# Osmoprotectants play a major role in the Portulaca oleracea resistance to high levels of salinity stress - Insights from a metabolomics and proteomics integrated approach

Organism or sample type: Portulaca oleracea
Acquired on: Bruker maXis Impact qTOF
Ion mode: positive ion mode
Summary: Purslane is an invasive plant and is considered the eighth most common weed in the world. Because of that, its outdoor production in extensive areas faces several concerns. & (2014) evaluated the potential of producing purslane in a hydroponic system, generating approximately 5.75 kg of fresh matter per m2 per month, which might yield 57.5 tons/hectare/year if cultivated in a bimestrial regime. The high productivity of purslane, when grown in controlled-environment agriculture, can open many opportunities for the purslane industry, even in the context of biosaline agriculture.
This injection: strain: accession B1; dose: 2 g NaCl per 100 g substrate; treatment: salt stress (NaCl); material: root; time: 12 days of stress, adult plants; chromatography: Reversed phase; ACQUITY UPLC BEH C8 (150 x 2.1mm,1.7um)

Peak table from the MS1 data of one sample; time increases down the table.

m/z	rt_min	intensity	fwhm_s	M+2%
491.839	15.99	9.2e2	26	-
664.465	16.00	9.0e2	8	-
424.898	16.00	8.9e2	9	-
751.538	16.00	8.7e2	9	-
954.684	16.02	9.4e2	42	-
1521.971	16.02	9.2e2	6	-
874.969	16.02	8.8e2	12	-
470.333	16.02	8.7e2	28	-
829.669	16.03	1.2e3	44	-
869.689	16.04	1.5e3	12	-
838.601	16.04	9.2e2	23	-
433.333	16.04	8.8e2	7	-
925.663	16.04	8.6e2	17	-
783.730	16.04	7.4e2	14	-
809.578	16.05	1.1e3	30	-
720.192	16.05	7.7e2	10	-
768.658	16.06	1.2e3	11	-
642.802	16.06	8.3e2	12	-
1070.763	16.07	9.3e2	5	-
839.102	16.07	9.3e2	6	-
297.242	16.07	7.5e2	6	-
886.677	16.08	1.2e3	11	-
781.054	16.08	7.9e2	3	-
822.751	16.09	7.2e2	2	-
923.012	16.10	1.3e3	30	-
868.122	16.10	1.0e3	24	-
778.234	16.10	9.4e2	18	-
308.194	16.10	9.3e2	9	-
523.865	16.10	8.2e2	3	-
681.493	16.11	1.1e3	4	-
902.652	16.12	1.2e3	11	-
751.538	16.12	8.1e2	3	-
409.383	16.12	7.5e2	7	-
852.714	16.12	1.5e3	13	-
863.691	16.13	7.8e2	9	-
885.673	16.14	1.3e3	12	-
955.186	16.15	9.2e2	10	-
438.379	16.15	8.3e2	19	-
563.577	16.15	8.2e2	14	-
778.568	16.16	7.8e2	7	-
550.629	16.16	7.6e2	7	-
855.957	16.16	7.5e2	6	-
836.273	16.17	9.5e2	2	-
306.894	16.17	8.9e2	8	-
901.648	16.17	1.6e3	11	-
345.133	16.17	1.5e3	91	-
369.352	16.18	1.5e3	21	-
704.583	16.19	9.2e2	5	-
687.607	16.20	9.7e2	10	-
797.581	16.20	9.4e2	11	-
758.223	16.20	8.7e2	4	-
836.761	16.20	8.7e2	15	-
739.538	16.21	8.6e2	18	-
1012.725	16.22	7.3e2	11	-
723.016	16.22	8.6e2	4	-
344.228	16.22	7.5e2	5	-
664.464	16.23	8.8e2	23	-
780.560	16.23	8.6e2	9	-
1100.286	16.23	7.6e2	4	-
430.915	16.24	8.4e2	8	-
505.854	16.24	8.3e2	32	-
1042.245	16.26	9.8e2	2	-
424.897	16.26	8.8e2	18	-
441.298	16.27	1.0e3	17	-
868.122	16.27	8.2e2	22	-
855.622	16.27	7.8e2	8	-
623.031	16.27	7.3e2	8	-
839.712	16.28	9.2e2	21	-
777.899	16.28	8.0e2	10	-
378.901	16.28	8.0e2	18	-
758.886	16.29	1.2e3	24	-
681.493	16.29	9.5e2	36	-
983.705	16.30	8.5e2	7	-
817.668	16.31	1.6e3	23	-
856.688	16.31	1.2e3	19	-
778.233	16.31	9.3e2	19	-
461.363	16.32	1.1e3	20	-
867.621	16.32	8.0e2	5	-
816.928	16.32	1.0e3	21	-
925.664	16.32	8.7e2	4	-
406.331	16.32	7.3e2	4	-
723.019	16.33	8.3e2	5	-
468.389	16.33	7.2e2	6	-
801.695	16.35	9.0e2	19	-
549.407	16.36	1.2e3	43	-
301.141	16.36	1.2e3	26	-
324.153	16.37	1.2e3	38	-
954.683	16.37	8.5e2	4	-
836.275	16.37	8.3e2	3	-
821.743	16.37	7.3e2	4	-
388.255	16.37	7.4e2	3	-
926.165	16.40	1.4e3	16	-
860.771	16.40	1.2e3	28	-
1041.745	16.41	7.6e2	3	-
491.838	16.42	8.7e2	22	-
839.101	16.42	8.3e2	14	-
797.744	16.42	1.4e3	32	-
339.346	16.43	1.3e3	63	-
300.897	16.43	1.0e3	2	-
306.893	16.44	8.7e2	14	-
522.598	16.44	8.1e2	13	-
458.262	16.44	7.3e2	9	-
855.957	16.45	8.7e2	4	-
881.701	16.46	9.9e2	5	-
383.367	16.46	8.6e2	5	-
664.467	16.46	8.6e2	10	-
838.599	16.47	1.2e3	15	-
353.265	16.47	8.1e2	5	-
777.897	16.47	7.4e2	7	-
904.746	16.47	1.4e3	13	-
874.970	16.47	8.6e2	7	-
719.856	16.48	9.7e2	8	-
300.894	16.48	8.4e2	7	-
410.387	16.48	8.0e2	2	-
563.577	16.49	9.7e2	11	-
339.346	16.50	1.1e3	5	-
682.653	16.50	9.6e2	3	-
662.149	16.50	7.5e2	15	-
723.017	16.50	7.3e2	11	-
473.830	16.50	7.3e2	8	-
297.242	16.51	9.7e2	25	-
1042.249	16.52	1.0e3	13	-
824.766	16.52	8.3e2	12	-
461.364	16.53	1.0e3	13	-
739.538	16.53	9.7e2	21	-
794.723	16.53	9.1e2	16	-
810.080	16.53	8.7e2	5	-
835.758	16.53	7.7e2	8	-
827.711	16.54	1.2e3	19	-
703.579	16.54	8.7e2	11	-
1012.726	16.55	7.5e2	3	-
378.901	16.57	1.2e3	9	-
716.640	16.57	1.1e3	10	-
700.509	16.57	8.4e2	4	-
897.143	16.57	8.3e2	43	-
482.406	16.57	1.0e3	35	-
924.804	16.57	8.9e2	11	-
881.701	16.57	8.0e2	10	-
715.637	16.59	1.4e3	11	-
816.926	16.59	9.1e2	13	-
550.629	16.59	8.8e2	12	-
780.558	16.59	8.8e2	17	-
732.615	16.60	1.4e3	12	-
886.787	16.60	1.3e3	15	-
758.887	16.60	9.2e2	14	-
433.332	16.60	8.3e2	4	-
839.099	16.60	7.7e2	6	-
797.581	16.61	9.6e2	6	-
954.684	16.62	9.3e2	10	-
781.060	16.63	7.8e2	7	-
805.695	16.64	1.0e3	10	-
606.620	16.64	9.9e2	13	-
926.163	16.64	7.3e2	7	-
784.767	16.65	9.4e2	10	-
473.828	16.65	7.6e2	6	-
300.896	16.66	1.0e3	17	-
887.790	16.66	1.0e3	14	-
458.264	16.66	8.4e2	7	-
831.685	16.66	7.4e2	6	-
327.007	16.67	1.2e3	11	-
700.843	16.67	9.4e2	32	-
907.716	16.67	9.2e2	6	-
470.333	16.67	8.6e2	7	-
868.121	16.67	8.2e2	4	-
752.037	16.67	8.6e2	4	-
809.580	16.68	8.4e2	13	-
722.518	16.69	8.6e2	8	-
1042.249	16.71	7.5e2	5	-
926.163	16.71	8.3e2	11	-
424.898	16.71	8.0e2	6	-
855.622	16.71	7.6e2	8	-
817.263	16.72	8.0e2	7	-
710.683	16.73	1.6e3	13	-
693.712	16.73	9.7e2	14	-
433.333	16.73	9.0e2	5	-
836.276	16.74	7.4e2	10	-
471.797	16.75	1.0e3	22	-
788.719	16.76	1.5e3	13	-
361.028	16.76	1.2e3	111	-
1013.226	16.76	1.0e3	8	-
897.643	16.76	7.9e2	3	-
868.122	16.76	8.2e2	5	-
711.686	16.77	9.4e2	11	-
353.268	16.78	8.0e2	9	-
867.620	16.79	8.8e2	34	-
308.194	16.79	8.7e2	4	-
816.928	16.79	8.4e2	9	-
983.706	16.79	8.2e2	6	-
700.843	16.79	7.8e2	6	-
835.938	16.80	7.7e2	5	-
778.567	16.81	7.4e2	4	-
383.367	16.81	1.5e3	33	-
897.142	16.82	9.9e2	17	-
838.599	16.82	9.6e2	10	-
491.838	16.82	7.8e2	8	-
872.706	16.84	1.2e3	11	-
797.580	16.84	8.1e2	13	-
924.802	16.85	9.5e2	9	-
378.901	16.85	9.2e2	18	-
877.796	16.86	8.8e2	8	-
